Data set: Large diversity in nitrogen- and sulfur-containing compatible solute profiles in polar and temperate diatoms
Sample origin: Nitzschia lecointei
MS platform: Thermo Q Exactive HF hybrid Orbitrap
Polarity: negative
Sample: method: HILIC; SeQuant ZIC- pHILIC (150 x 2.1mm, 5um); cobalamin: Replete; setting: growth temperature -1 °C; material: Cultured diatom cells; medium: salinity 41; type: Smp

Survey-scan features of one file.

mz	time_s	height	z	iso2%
82.029	426	3.6e5	-	-
123.055	426	3.3e5	-	-
95.024	426	3.1e5	-	-
65.997	426	3.1e5	-	-
136.051	426	2.9e5	-	-
150.067	426	2.6e5	-	-
99.019	426	2.1e5	-	-
264.737	427	4.9e5	-	-
227.457	427	2.4e5	-	-
260.741	427	1.8e5	-	-
73.028	427	1.5e5	-	-
61.027	428	3.0e5	-	-
101.060	430	1.3e5	-	-
330.885	430	1.2e5	-	-
203.903	431	2.3e5	-	-
220.767	431	1.1e5	-	-
206.163	431	9.5e4	-	-
233.932	432	1.8e5	-	-
263.740	432	1.4e5	-	-
178.848	432	1.4e5	-	-
61.115	433	6.0e5	-	-
60.869	433	5.7e5	-	-
60.957	433	3.4e5	-	-
141.001	433	1.3e5	-	-
112.998	433	1.2e5	-	-
307.678	433	1.1e5	-	-
207.899	434	2.4e5	-	-
88.003	434	1.0e5	-	-
180.826	435	5.7e5	-	-
75.008	435	3.2e5	-	-
65.997	435	2.0e5	-	-
111.019	435	8.5e4	-	-
61.005	436	2.2e5	-	-
227.460	436	2.1e5	-	-
61.115	437	4.6e5	-	-
455.870	437	1.7e5	-	-
284.268	437	1.6e5	-	-
429.107	437	8.8e4	-	-
162.840	438	4.4e5	-	-
346.880	438	1.6e5	-	-
146.024	438	1.4e5	-	-
348.878	438	1.1e5	-	-
169.849	438	2.0e5	-	-
167.851	438	1.6e5	-	-
459.866	438	1.6e5	-	-
184.822	439	5.1e5	-	-
81.045	439	2.0e5	-	-
159.067	439	2.0e5	-	-
114.019	439	1.6e5	-	-
392.820	439	1.3e5	-	-
95.024	439	1.3e5	-	-
221.896	440	2.8e5	-	-
254.882	440	2.4e5	-	-
475.861	440	1.6e5	-	-
179.844	441	2.3e5	-	-
146.045	441	1.9e5	-	-
471.864	441	1.9e5	-	-
90.970	441	1.8e5	-	-
199.170	441	1.4e5	-	-
304.681	442	2.6e5	-	-
473.862	442	2.0e5	-	-
61.005	442	1.8e5	-	-
223.894	442	1.6e5	-	-
60.869	443	6.8e5	-	-
61.115	443	6.3e5	-	-
252.884	443	2.4e5	-	-
181.842	444	2.1e5	-	-
258.908	445	2.3e5	-	-
256.910	445	2.2e5	-	-
61.010	445	1.8e5	-	-
60.974	445	1.7e5	-	-
227.454	445	1.4e5	-	-
84.008	445	1.3e5	-	-
60.967	447	6.2e5	-	-
302.683	447	2.2e5	-	-
96.008	447	1.5e5	-	-
130.086	448	6.9e5	-	-
61.017	449	6.7e5	-	-
227.458	449	2.2e5	-	-
163.062	449	1.4e5	-	-
100.039	449	1.2e5	-	-
81.045	450	1.7e5	-	-
60.957	451	2.9e5	-	-
114.935	451	3.4e5	-	-
112.998	451	1.7e5	-	-
87.044	451	1.3e5	-	-
306.679	452	2.5e5	-	-
129.038	452	1.7e5	-	-
151.062	452	1.3e5	-	-
68.013	453	3.0e5	-	-
175.062	453	1.5e5	-	-
155.037	455	1.6e5	-	-
178.847	455	1.3e5	-	-
176.983	456	3.5e5	-	-
101.060	456	1.1e5	-	-
60.947	457	4.3e5	-	-
61.036	457	3.3e5	-	-
167.851	457	1.6e5	-	-
154.966	457	1.6e5	-	-
439.054	457	1.6e5	-	-
339.905	457	1.4e5	-	-
154.087	457	1.2e5	-	-
152.986	457	1.1e5	-	-
120.056	459	4.6e5	-	-
131.035	459	4.4e5	-	-
118.040	459	4.4e5	-	-
130.040	459	4.3e5	-	-
171.067	459	3.9e5	-	-
157.051	459	3.0e5	-	-
60.869	460	4.6e5	-	-
185.022	460	2.6e5	-	-
60.981	460	2.5e5	-	-
254.927	460	1.8e5	-	-
194.982	460	1.8e5	-	-
154.505	460	1.3e5	-	-
61.115	461	6.7e5	-	-
61.027	461	3.1e5	-	-
155.500	461	1.6e5	-	-
60.974	461	1.5e5	-	-
88.003	461	9.8e4	-	-
60.957	462	3.2e5	-	-
91.021	464	1.4e5	-	-
259.732	465	1.9e5	-	-
65.013	466	6.9e5	-	-
82.040	466	6.6e5	-	-
145.051	466	5.9e5	-	-
68.013	466	4.0e5	-	-
133.051	466	2.8e5	-	-
147.067	466	1.9e5	-	-
162.067	466	1.3e5	-	-
257.734	466	1.1e5	-	-
121.028	467	1.4e5	-	-
74.993	468	2.2e5	-	-
71.013	469	2.5e5	-	-
82.029	469	3.1e5	-	-
131.083	469	1.8e5	-	-
224.763	469	1.3e5	-	-
87.044	470	1.6e5	-	-
151.062	470	1.4e5	-	-
346.872	470	1.1e5	-	-
117.074	471	2.8e5	-	-
101.060	472	1.3e5	-	-
283.638	472	7.9e4	-	-
61.027	473	3.1e5	-	-
98.966	473	2.9e5	-	-
60.978	473	1.8e5	-	-
60.979	473	1.8e5	-	-
115.039	473	1.0e5	-	-
123.901	474	2.5e5	-	-
125.899	474	7.9e4	-	-
145.051	475	6.1e5	-	-
82.040	475	4.5e5	-	-
120.056	475	3.3e5	-	-
82.029	475	3.1e5	-	-
186.078	475	2.0e5	-	-
88.039	475	1.8e5	-	-
138.066	475	1.7e5	-	-
173.083	475	1.6e5	-	-
141.001	475	1.2e5	-	-
108.056	475	8.9e4	-	-
65.997	476	2.5e5	-	-
124.051	476	1.8e5	-	-
162.067	476	1.2e5	-	-
96.008	476	1.1e5	-	-
61.005	476	2.3e5	-	-
114.019	476	1.6e5	-	-
61.115	478	5.2e5	-	-
102.055	478	4.8e5	-	-
61.010	478	1.6e5	-	-
171.139	478	9.0e4	-	-
137.940	478	8.6e4	-	-
92.024	479	3.8e5	-	-
61.017	479	3.4e5	-	-
81.045	479	2.5e5	-	-
133.051	479	2.4e5	-	-
111.055	479	1.8e5	-	-
150.067	479	1.8e5	-	-
61.017	480	4.9e5	-	-
136.051	480	3.0e5	-	-
107.024	480	1.9e5	-	-
147.067	480	1.7e5	-	-
177.078	480	1.6e5	-	-
146.071	480	1.1e5	-	-
61.005	481	2.5e5	-	-
178.815	482	1.9e5	-	-
146.024	482	7.1e4	-	-
65.013	483	5.6e5	-	-
122.035	483	2.5e5	-	-
152.995	483	2.0e5	-	-
99.019	483	1.7e5	-	-
176.817	484	1.4e5	-	-
199.170	484	9.0e4	-	-
213.784	484	1.7e5	-	-
60.869	485	3.8e5	-	-
272.081	485	1.7e5	-	-
88.003	485	1.4e5	-	-
87.044	485	1.3e5	-	-
171.831	487	2.8e5	-	-
157.051	487	2.0e5	-	-
115.039	487	1.4e5	-	-
61.115	488	4.3e5	-	-
60.957	488	1.9e5	-	-
73.028	488	8.9e4	-	-
121.028	489	1.6e5	-	-
61.027	490	2.1e5	-	-
227.455	490	1.9e5	-	-
141.001	490	9.7e4	-	-
136.891	491	6.9e5	-	-
169.833	491	5.1e5	-	-
165.019	491	2.2e5	-	-
61.036	491	2.1e5	-	-
203.082	491	1.2e5	-	-
167.836	492	5.2e5	-	-
135.894	492	2.4e5	-	-
146.045	492	2.4e5	-	-
164.035	492	1.4e5	-	-
91.021	492	1.2e5	-	-
61.017	493	2.9e5	-	-
369.065	493	9.7e4	-	-
172.830	494	1.1e5	-	-
60.947	495	2.5e5	-	-
168.836	495	1.3e5	-	-
208.934	496	2.0e5	-	-
188.093	496	1.3e5	-	-
124.051	496	1.2e5	-	-
170.833	497	2.0e5	-	-
258.908	497	1.1e5	-	-
101.060	497	1.0e5	-	-
155.037	498	1.9e5	-	-
313.007	498	1.6e5	-	-
132.899	498	1.2e5	-	-
185.022	499	8.0e4	-	-
108.019	499	6.4e4	-	-
488.991	501	1.8e5	-	-
95.024	501	1.4e5	-	-
366.090	501	9.0e4	-	-
214.957	502	2.2e5	-	-
115.075	503	1.2e5	-	-
173.083	503	8.7e4	-	-
60.869	504	2.9e5	-	-
114.019	504	1.1e5	-	-
107.024	504	1.8e5	-	-
227.452	504	1.4e5	-	-
138.066	504	8.3e4	-	-
189.078	504	7.8e4	-	-
212.960	506	5.6e5	-	-
564.276	506	1.7e5	-	-
87.008	506	1.4e5	-	-
157.907	506	7.4e4	-	-
61.017	507	3.6e5	-	-
213.074	507	1.3e5	-	-
92.959	507	1.1e5	-	-
162.067	507	9.5e4	-	-
175.062	507	8.3e4	-	-
108.936	507	5.2e4	-	-
111.019	508	9.2e4	-	-
60.979	509	1.8e5	-	-
73.028	509	1.8e5	-	-
90.970	509	7.4e4	-	-
147.065	510	5.6e5	-	-
155.910	510	8.7e4	-	-
87.044	511	1.1e5	-	-
149.046	511	9.5e4	-	-
61.027	512	1.4e5	-	-
214.081	513	1.3e5	-	-
227.452	514	1.4e5	-	-
121.040	514	1.2e5	-	-
89.013	514	9.5e4	-	-
112.985	514	9.0e4	-	-
61.005	515	1.4e5	-	-
159.001	515	9.0e4	-	-
334.989	515	8.8e4	-	-
117.018	515	5.4e4	-	-
171.067	516	3.7e5	-	-
131.035	516	3.2e5	-	-
157.051	516	2.2e5	-	-
186.078	516	2.0e5	-	-
144.056	516	1.5e5	-	-
93.008	516	1.1e5	-	-
61.001	517	5.2e5	-	-
61.027	517	1.7e5	-	-
60.869	518	2.5e5	-	-
332.982	518	9.2e4	-	-
60.983	519	5.9e5	-	-
196.064	519	1.3e5	-	-
60.957	519	1.2e5	-	-
370.955	519	1.4e5	-	-
180.859	519	6.7e4	-	-
146.045	520	2.1e5	-	-
96.984	520	5.5e4	-	-
61.027	522	1.6e5	-	-
252.919	522	8.8e4	-	-
323.023	523	9.0e4	-	-
90.970	523	6.4e4	-	-
155.910	525	8.9e4	-	-
61.027	526	1.5e5	-	-
81.045	526	1.3e5	-	-
368.958	527	2.6e5	-	-
119.024	529	1.0e5	-	-
177.078	529	9.9e4	-	-
149.046	529	8.9e4	-	-
84.008	531	1.0e5	-	-
96.008	531	8.1e4	-	-
284.268	531	6.6e4	-	-
61.000	532	5.4e5	-	-
150.067	533	1.8e5	-	-
93.008	533	1.3e5	-	-
90.009	533	1.1e5	-	-
138.986	533	1.0e5	-	-
129.892	533	9.8e4	-	-
332.982	533	8.1e4	-	-
246.057	534	3.2e5	-	-
95.983	535	1.0e5	-	-
209.024	535	8.9e4	-	-
131.035	535	3.9e5	-	-
159.067	535	2.0e5	-	-
137.035	535	1.1e5	-	-
146.072	535	1.1e5	-	-
313.007	535	8.7e4	-	-
154.501	535	7.3e4	-	-
117.018	535	6.9e4	-	-
233.154	535	6.2e4	-	-
91.021	535	5.8e4	-	-
143.107	536	7.1e4	-	-
101.060	537	8.9e4	-	-
155.104	538	8.7e4	-	-
195.976	538	6.4e4	-	-
137.891	538	6.2e4	-	-
185.021	539	3.7e5	-	-
60.967	539	3.4e5	-	-
210.059	539	7.4e4	-	-
65.013	540	4.0e5	-	-
107.043	540	2.8e5	-	-
68.013	540	2.6e5	-	-
61.115	540	2.2e5	-	-
60.869	540	2.1e5	-	-
155.500	540	2.0e5	-	-
61.017	540	1.9e5	-	-
110.035	540	1.8e5	-	-
122.035	540	1.8e5	-	-
123.055	540	1.3e5	-	-
60.957	540	1.1e5	-	-
111.019	540	9.4e4	-	-
125.035	540	9.0e4	-	-
81.045	540	8.5e4	-	-
312.015	540	7.7e4	-	-
257.939	540	5.7e4	-	-
81.952	541	1.2e5	-	-
92.049	541	6.6e4	-	-
264.903	541	6.3e4	-	-
61.011	541	6.1e4	-	-
256.237	541	5.1e4	-	-
114.935	542	1.9e5	-	-
439.071	542	1.8e5	-	-
159.001	542	1.5e5	-	-
61.027	542	1.2e5	-	-
310.028	542	1.0e5	-	-
214.080	542	6.3e4	-	-
61.001	543	4.1e5	-	-
155.037	543	2.5e5	-	-
189.078	543	8.7e4	-	-
162.067	543	7.5e4	-	-
73.028	543	7.1e4	-	-
97.972	543	7.1e4	-	-
374.863	543	5.6e4	-	-
112.984	544	1.2e5	-	-
227.454	544	1.2e5	-	-
96.984	544	8.4e4	-	-
115.039	544	6.7e4	-	-
96.975	545	2.6e5	-	-
152.986	545	1.6e5	-	-
115.075	546	6.8e4	-	-
154.965	547	2.4e5	-	-
116.071	547	1.2e5	-	-
155.143	547	7.0e4	-	-
60.983	547	3.8e5	-	-
256.094	547	1.6e5	-	-
60.967	549	3.3e5	-	-
154.900	549	1.9e5	-	-
155.101	549	1.5e5	-	-
61.000	550	3.9e5	-	-
61.017	550	1.3e5	-	-
138.019	550	6.7e4	-	-
155.105	551	8.8e4	-	-
152.995	552	5.7e5	-	-
154.505	552	2.1e5	-	-
61.115	552	1.8e5	-	-
227.450	554	1.1e5	-	-
215.074	554	7.2e4	-	-
115.039	554	7.1e4	-	-
124.121	554	6.1e4	-	-
94.924	555	7.1e5	-	-
564.276	555	1.2e5	-	-
213.073	555	7.5e4	-	-
183.102	555	7.0e4	-	-
61.001	556	3.3e5	-	-
130.040	556	3.2e5	-	-
90.009	556	1.2e5	-	-
108.901	556	7.8e4	-	-
89.013	556	6.5e4	-	-
